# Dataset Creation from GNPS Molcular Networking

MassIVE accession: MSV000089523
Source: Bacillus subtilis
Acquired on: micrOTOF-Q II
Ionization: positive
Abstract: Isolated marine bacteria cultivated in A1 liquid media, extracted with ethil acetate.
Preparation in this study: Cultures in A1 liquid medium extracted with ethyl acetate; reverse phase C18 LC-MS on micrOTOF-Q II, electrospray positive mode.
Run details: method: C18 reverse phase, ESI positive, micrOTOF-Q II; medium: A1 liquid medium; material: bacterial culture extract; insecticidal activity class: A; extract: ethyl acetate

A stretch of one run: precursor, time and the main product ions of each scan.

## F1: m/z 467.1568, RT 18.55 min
105.077=6%  130.086=5%  268.100=11%  269.112=29%  290.110=4%  294.095=7%  295.113=29%  296.120=19%  300.082=4%  320.112=4%  324.112=100%  325.127=14%  338.125=20%  395.311=5%  414.283=7%  431.282=4%  434.250=4%  465.196=5%

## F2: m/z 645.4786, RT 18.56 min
96.039=9%  130.036=9%  145.099=9%  286.260=5%  311.188=6%  312.112=6%  316.311=7%  348.128=8%  351.188=7%  353.219=6%  385.118=7%  406.150=6%  415.301=6%  466.202=9%  574.370=6%  608.345=7%  611.383=6%  645.470=100%

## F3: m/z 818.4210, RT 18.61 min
177.080=60%  281.195=66%  312.109=67%  317.320=62%  321.119=73%  334.064=62%  338.129=70%  340.227=63%  397.167=100%  440.229=67%  441.147=84%  489.214=67%  509.222=60%  520.353=67%  643.335=66%  653.229=64%  683.218=64%  757.248=82%

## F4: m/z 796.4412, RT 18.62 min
87.041=29%  131.043=29%  266.177=28%  277.084=28%  300.076=33%  311.106=29%  314.250=28%  315.099=33%  317.336=37%  355.128=41%  376.241=30%  377.229=100%  378.204=60%  388.258=31%  431.127=40%  445.231=65%  457.291=41%  675.420=29%

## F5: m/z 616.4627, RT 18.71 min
114.057=20%  117.090=58%  268.254=26%  277.216=18%  291.223=59%  316.177=21%  349.259=28%  361.231=22%  371.324=21%  407.303=21%  415.244=25%  425.321=41%  597.415=23%  599.230=25%  599.439=75%  600.422=26%  614.312=40%  616.456=100%

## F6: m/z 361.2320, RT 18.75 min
99.075=1%  102.086=1%  105.063=3%  106.079=2%  109.097=2%  121.058=2%  131.076=1%  146.059=2%  273.151=2%  274.159=2%  282.829=2%  305.137=2%  309.301=1%  311.104=1%  315.143=2%  334.118=2%  359.199=4%  361.233=100%

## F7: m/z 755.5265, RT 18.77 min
102.092=14%  337.227=9%  340.116=8%  361.239=100%  362.246=13%  395.282=20%  401.237=23%  418.223=15%  419.216=10%  443.245=12%  446.149=11%  577.440=8%  578.189=8%  595.417=67%  596.414=36%  597.399=9%  753.457=11%  755.526=60%

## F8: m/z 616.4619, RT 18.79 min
105.037=9%  117.089=57%  291.215=29%  292.216=10%  293.216=7%  308.198=7%  312.117=8%  348.113=8%  349.246=15%  350.270=8%  407.293=26%  425.312=15%  596.414=11%  599.435=72%  600.434=32%  601.439=17%  614.407=8%  616.456=100%

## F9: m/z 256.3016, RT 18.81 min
91.048=6%  95.033=5%  105.060=9%  106.081=3%  107.111=6%  110.053=10%  117.097=5%  117.962=4%  126.031=4%  128.025=5%  131.080=2%  188.035=2%  256.301=100%

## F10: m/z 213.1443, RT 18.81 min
91.045=15%  93.066=17%  95.054=10%  101.996=41%  102.044=29%  105.043=19%  107.060=16%  109.090=21%  114.031=16%  114.099=13%  115.052=100%  121.081=15%  125.158=7%  128.063=17%  133.077=7%  135.081=11%  140.052=24%  177.038=9%

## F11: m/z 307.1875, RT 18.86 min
91.048=14%  92.053=11%  107.092=4%  136.079=4%  265.211=4%  287.218=12%  304.293=8%  305.303=100%  307.190=55%

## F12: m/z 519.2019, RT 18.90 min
95.044=18%  96.039=22%  268.100=25%  269.108=80%  270.095=27%  271.106=15%  288.093=39%  307.118=33%  312.115=100%  313.117=35%  319.117=24%  337.132=34%  350.125=39%  362.129=34%  380.147=17%  424.156=42%  517.306=16%  519.209=82%

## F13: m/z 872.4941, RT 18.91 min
280.140=13%  306.122=10%  314.135=11%  321.171=16%  338.188=16%  339.212=10%  366.185=19%  367.192=19%  419.245=14%  453.190=13%  455.315=13%  457.199=10%  496.281=13%  500.015=13%  697.796=11%  855.478=100%  856.476=86%  857.511=24%

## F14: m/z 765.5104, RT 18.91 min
337.200=2%  345.245=2%  347.202=2%  351.210=3%  365.216=15%  366.221=4%  393.214=2%  395.223=3%  421.284=4%  423.284=6%  437.233=2%  443.274=6%  444.268=2%  465.236=5%  565.331=6%  566.335=4%  763.515=3%  765.508=100%

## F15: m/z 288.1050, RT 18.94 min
97.006=5%  98.008=4%  99.020=19%  113.042=3%  126.036=78%  288.104=100%

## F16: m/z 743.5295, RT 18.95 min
100.033=8%  102.088=20%  284.256=14%  324.117=6%  361.243=100%  362.253=20%  383.291=16%  384.291=6%  401.228=9%  409.234=5%  443.265=9%  501.399=7%  583.403=97%  584.404=33%  585.418=9%  740.506=5%  741.558=10%  743.529=42%

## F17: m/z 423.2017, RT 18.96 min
280.143=100%  281.144=16%  307.241=9%  308.139=33%  309.140=5%  335.234=6%  353.249=11%  354.248=7%  355.258=5%  371.253=8%  385.275=9%  389.274=6%  421.319=4%  423.200=9%

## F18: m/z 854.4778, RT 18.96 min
130.034=61%  262.150=53%  292.043=54%  302.139=57%  308.131=93%  355.267=49%  372.220=52%  384.266=55%  385.300=77%  397.215=61%  405.261=71%  421.283=65%  436.194=100%  437.266=61%  452.079=72%  455.326=69%  478.155=53%  537.342=52%

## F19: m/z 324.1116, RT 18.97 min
91.051=15%  96.016=8%  105.066=12%  110.063=8%  111.039=8%  123.047=8%  124.092=7%  125.062=9%  267.091=10%  268.096=25%  269.101=32%  273.161=6%  283.162=7%  294.084=16%  295.097=15%  297.115=9%  305.081=9%  324.114=100%

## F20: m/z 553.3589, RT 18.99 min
91.048=1%  276.861=1%  281.187=1%  289.094=1%  315.059=2%  353.224=2%  380.324=3%  393.211=2%  397.240=1%  427.256=18%  428.261=6%  490.252=2%  537.175=1%  539.347=1%  550.415=1%  551.217=1%  551.331=3%  553.359=100%

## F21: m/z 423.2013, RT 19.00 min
167.064=4%  280.145=100%  281.151=16%  308.137=32%  309.143=7%  353.252=10%  355.276=5%  371.261=5%  372.270=6%  385.273=5%  421.283=5%  423.201=13%

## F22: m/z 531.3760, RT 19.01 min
91.047=7%  256.192=11%  324.109=13%  373.243=44%  374.261=13%  378.290=8%  387.261=8%  388.259=8%  395.319=7%  405.274=100%  406.276=19%  495.344=17%  496.355=8%  497.373=9%  511.339=8%  513.371=60%  514.347=14%  529.287=9%

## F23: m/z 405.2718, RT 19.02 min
97.067=60%  105.056=75%  153.036=56%  270.068=66%  270.279=96%  276.233=53%  281.134=64%  288.071=98%  343.215=51%  351.237=49%  353.242=56%  367.307=67%  371.257=67%  372.115=88%  386.240=100%  387.254=51%  389.218=51%  403.322=57%

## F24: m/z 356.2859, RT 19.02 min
91.048=9%  107.088=8%  109.097=9%  255.083=14%  280.085=7%  281.095=47%  282.101=36%  283.097=13%  285.220=11%  303.230=24%  310.096=100%  311.088=13%  321.242=14%  328.105=64%  329.104=15%  338.090=28%  339.246=7%  354.130=8%

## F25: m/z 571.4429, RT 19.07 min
106.086=6%  110.063=11%  127.127=6%  143.079=7%  154.081=9%  311.118=7%  316.123=6%  373.259=15%  377.313=9%  382.195=6%  450.339=6%  465.194=9%  538.364=6%  542.137=6%  553.430=9%  569.309=18%  569.480=11%  571.440=100%

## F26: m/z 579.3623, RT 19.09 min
105.070=100%  106.078=12%  121.057=6%  133.085=8%  289.197=6%  305.060=5%  310.108=9%  325.109=6%  352.147=6%  353.213=17%  355.224=6%  379.329=5%  403.105=5%  435.248=6%  441.289=6%  453.194=6%  529.218=6%  577.269=7%

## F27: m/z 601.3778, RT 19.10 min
105.066=100%  131.082=8%  269.154=15%  277.085=8%  297.177=15%  297.688=8%  307.183=8%  313.177=9%  351.241=9%  356.110=13%  384.913=8%  424.495=9%  459.312=11%  562.390=9%  577.248=11%  585.242=19%  599.225=14%  599.399=8%

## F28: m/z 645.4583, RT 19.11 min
105.072=100%  118.077=31%  132.075=30%  154.088=26%  269.091=26%  312.100=40%  333.187=25%  355.234=40%  361.229=32%  362.109=31%  383.328=63%  384.314=27%  401.116=25%  401.290=26%  413.254=30%  481.179=51%  627.416=27%  630.430=29%

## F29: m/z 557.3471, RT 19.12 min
103.056=6%  105.067=100%  106.071=8%  121.063=6%  267.133=6%  269.137=6%  270.059=6%  283.075=5%  299.199=5%  307.164=6%  312.143=5%  322.123=5%  349.088=8%  355.251=5%  384.216=6%  497.394=4%  521.381=4%  555.385=13%

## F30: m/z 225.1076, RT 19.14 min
114.047=4%  115.053=100%  116.055=15%  140.044=10%  141.065=5%  142.063=5%  168.073=6%  169.074=9%  205.076=4%  206.086=5%  207.094=5%  225.104=11%

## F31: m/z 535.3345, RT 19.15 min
103.055=6%  105.069=100%  106.066=10%  107.082=5%  121.068=7%  269.157=12%  279.116=6%  295.166=5%  306.093=5%  309.194=5%  319.694=5%  353.216=5%  366.302=5%  416.263=6%  480.314=5%  517.294=6%  533.159=7%  533.335=11%

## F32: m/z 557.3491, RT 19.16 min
94.082=7%  100.072=7%  105.070=100%  107.075=8%  120.076=12%  121.069=12%  124.105=8%  145.117=7%  269.155=10%  322.124=9%  331.111=8%  358.160=8%  396.314=8%  406.253=8%  414.112=7%  519.351=8%  524.224=7%  555.329=19%

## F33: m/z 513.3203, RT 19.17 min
105.068=100%  121.064=12%  269.155=15%  281.106=19%  282.108=24%  310.098=36%  311.109=10%  324.110=38%  336.102=13%  364.101=13%  424.152=75%  425.157=27%  474.141=19%  475.138=11%  479.164=39%  480.173=26%  495.360=26%  513.327=11%

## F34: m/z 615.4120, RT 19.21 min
117.090=2%  135.077=1%  274.112=1%  291.208=1%  301.145=1%  312.102=1%  321.106=1%  349.253=2%  367.317=1%  385.345=1%  448.143=1%  452.162=2%  558.407=1%  597.386=1%  599.434=6%  600.278=1%  600.441=2%  615.410=100%

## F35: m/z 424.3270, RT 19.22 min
97.009=20%  108.085=22%  115.070=100%  131.084=23%  294.190=18%  311.071=21%  353.294=45%  355.256=30%  356.253=35%  368.303=32%  371.295=33%  373.266=44%  390.252=22%  391.281=25%  404.229=22%  404.333=31%  407.301=53%  422.319=19%

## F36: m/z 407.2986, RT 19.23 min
95.081=29%  105.070=52%  134.093=30%  157.123=28%  261.237=35%  270.259=33%  280.148=36%  322.155=26%  330.952=28%  339.242=39%  353.239=30%  355.269=100%  372.168=30%  373.263=86%  388.092=33%  388.304=31%  392.156=27%  405.140=31%

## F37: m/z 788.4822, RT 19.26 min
105.068=42%  106.069=6%  133.086=5%  269.157=8%  282.118=3%  313.179=4%  357.217=3%  359.219=3%  364.105=6%  452.162=14%  462.285=3%  594.449=3%  715.258=3%  771.451=28%  772.438=11%  772.617=3%  773.459=5%  788.473=100%

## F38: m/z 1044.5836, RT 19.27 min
452.157=7%  575.417=11%  576.431=5%  593.426=100%  594.432=45%  595.439=10%  615.425=11%  616.420=5%

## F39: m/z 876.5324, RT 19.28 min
107.082=51%  279.144=51%  290.148=49%  315.137=51%  324.098=49%  328.144=56%  343.326=54%  428.261=51%  428.395=52%  459.430=50%  461.149=66%  484.192=67%  493.186=54%  503.266=70%  631.355=50%  785.087=50%  860.287=50%  861.522=100%

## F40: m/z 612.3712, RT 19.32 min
105.068=100%  106.070=21%  269.155=35%  287.114=9%  309.189=9%  313.174=19%  452.171=14%  475.141=11%  491.289=14%  575.414=22%  577.397=9%  593.435=40%  594.408=11%  595.349=96%  596.363=25%  597.371=10%  610.340=13%  612.374=56%

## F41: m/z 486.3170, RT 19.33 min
96.042=100%  97.055=9%  110.071=7%  124.120=7%  267.064=7%  280.082=8%  316.068=8%  324.120=9%  325.128=12%  382.165=8%  414.278=7%  432.299=12%  433.285=8%  451.289=10%  453.262=8%  467.146=8%  468.310=28%  469.265=8%

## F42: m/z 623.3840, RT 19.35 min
103.051=12%  105.069=44%  106.071=9%  121.062=37%  133.079=15%  295.124=13%  297.151=13%  305.175=17%  313.164=9%  348.184=9%  372.202=9%  377.115=9%  380.144=9%  476.261=13%  485.281=10%  609.431=100%  621.406=31%  623.386=19%

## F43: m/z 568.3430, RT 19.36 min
93.066=10%  95.081=11%  105.068=100%  130.036=27%  133.086=10%  265.161=12%  269.147=55%  298.978=10%  313.178=16%  314.029=11%  314.169=10%  370.110=10%  401.121=10%  447.255=16%  519.211=10%  536.196=12%  551.317=71%  565.388=14%

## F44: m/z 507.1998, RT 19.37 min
112.123=9%  300.164=9%  306.119=32%  323.106=15%  324.117=9%  332.118=13%  333.100=13%  337.247=9%  355.260=38%  360.119=12%  361.118=31%  362.142=19%  368.116=10%  430.293=50%  431.307=21%  490.308=40%  491.326=17%  507.203=100%

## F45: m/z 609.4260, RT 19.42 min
102.083=6%  103.053=6%  103.088=4%  279.192=4%  315.176=4%  350.144=5%  448.236=12%  449.250=4%  467.196=4%  491.360=8%  492.376=4%  557.407=5%  576.418=4%  577.351=4%  592.417=5%  593.425=6%  607.363=5%  609.426=100%

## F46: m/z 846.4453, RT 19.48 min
119.087=41%  120.086=8%  281.133=6%  312.113=4%  413.266=6%  415.212=100%  416.211=71%  417.211=18%  432.241=15%  433.231=16%  434.248=8%  437.193=32%  454.319=5%  459.276=5%  464.325=4%  486.311=5%

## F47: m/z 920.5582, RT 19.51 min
103.055=8%  121.085=4%  347.268=4%  413.257=6%  437.191=6%  438.272=4%  459.279=11%  460.272=11%  461.276=5%  486.313=100%  486.479=6%  487.322=37%

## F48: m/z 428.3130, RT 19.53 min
105.069=56%  114.056=21%  119.084=55%  126.036=21%  134.090=27%  267.173=24%  306.297=21%  308.220=22%  332.191=27%  339.267=50%  349.205=24%  355.258=100%  356.274=65%  373.157=22%  373.274=26%  395.237=32%  409.272=36%  413.206=24%

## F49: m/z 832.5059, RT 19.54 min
103.054=4%  105.069=40%  106.071=8%  117.085=8%  119.079=3%  121.062=36%  122.074=6%  269.155=3%  324.120=4%  347.260=5%  360.137=5%  437.193=12%  511.190=3%  695.667=3%  815.473=19%  816.482=26%  817.481=10%  832.501=100%

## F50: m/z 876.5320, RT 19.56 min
105.069=100%  121.062=36%  134.088=17%  278.168=18%  347.178=17%  411.145=16%  437.198=28%  442.197=20%  443.268=22%  481.309=16%  486.305=26%  521.191=20%  522.164=18%  568.253=22%  633.425=16%  860.502=17%  861.508=33%  876.520=34%

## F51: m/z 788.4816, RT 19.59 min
103.054=3%  105.068=36%  106.069=6%  119.043=3%  121.061=15%  131.087=3%  133.087=4%  147.079=4%  269.156=4%  309.188=3%  327.196=2%  360.145=2%  364.284=2%  445.257=2%  771.450=22%  772.449=15%  773.459=4%  788.476=100%

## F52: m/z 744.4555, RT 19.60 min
103.057=3%  105.068=27%  106.078=2%  121.062=14%  131.077=2%  269.155=4%  309.191=3%  313.180=3%  353.225=2%  397.243=2%  437.185=2%  489.286=2%  533.314=2%  623.366=3%  727.423=33%  728.427=16%  729.439=4%  744.452=100%

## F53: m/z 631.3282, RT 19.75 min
268.099=4%  294.205=17%  295.206=5%  310.094=6%  319.123=11%  320.128=4%  336.104=4%  347.255=4%  351.147=32%  352.148=10%  361.121=8%  362.131=21%  363.145=8%  376.133=4%  394.151=14%  404.141=13%  436.162=5%  631.331=100%

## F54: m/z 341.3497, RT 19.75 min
296.294=65%  297.295=16%  341.352=100%

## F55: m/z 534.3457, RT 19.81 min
105.075=12%  107.091=8%  348.110=14%  355.262=9%  365.309=11%  383.331=16%  384.329=14%  401.338=83%  402.345=12%  454.395=18%  455.375=14%  463.284=100%  464.285=40%  465.298=11%  481.294=62%  482.294=28%  483.298=16%  484.330=10%

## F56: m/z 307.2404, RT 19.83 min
95.079=46%  105.063=36%  109.097=46%  115.051=44%  119.086=54%  172.105=54%  174.047=45%  205.078=61%  249.044=55%  267.065=79%  273.089=59%  277.124=55%  287.201=36%  289.224=55%  290.146=38%  291.200=71%  293.091=85%  295.051=100%

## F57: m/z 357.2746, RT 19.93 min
91.040=12%  105.068=19%  107.085=57%  119.084=39%  137.136=12%  142.090=14%  159.110=11%  286.113=12%  296.299=29%  297.370=17%  303.225=20%  305.244=15%  321.238=30%  322.257=17%  338.336=13%  339.200=15%  355.364=12%  357.271=100%

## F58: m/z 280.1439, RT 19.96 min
94.059=55%  97.062=100%  103.051=75%  106.068=55%  109.040=16%  109.097=54%  112.021=71%  115.080=70%  118.067=62%  126.050=66%  251.921=16%  258.162=88%  276.708=18%

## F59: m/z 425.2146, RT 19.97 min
262.131=4%  266.124=28%  280.143=100%  281.147=14%  294.132=8%  308.139=22%  355.261=19%  423.292=6%

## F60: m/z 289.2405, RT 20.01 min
91.051=41%  95.079=100%  96.087=40%  97.066=24%  103.058=19%  105.068=84%  107.091=47%  109.103=53%  119.078=63%  121.086=31%  129.063=33%  130.068=26%  135.114=79%  269.143=31%  270.152=24%  271.223=24%  272.271=29%  273.184=23%
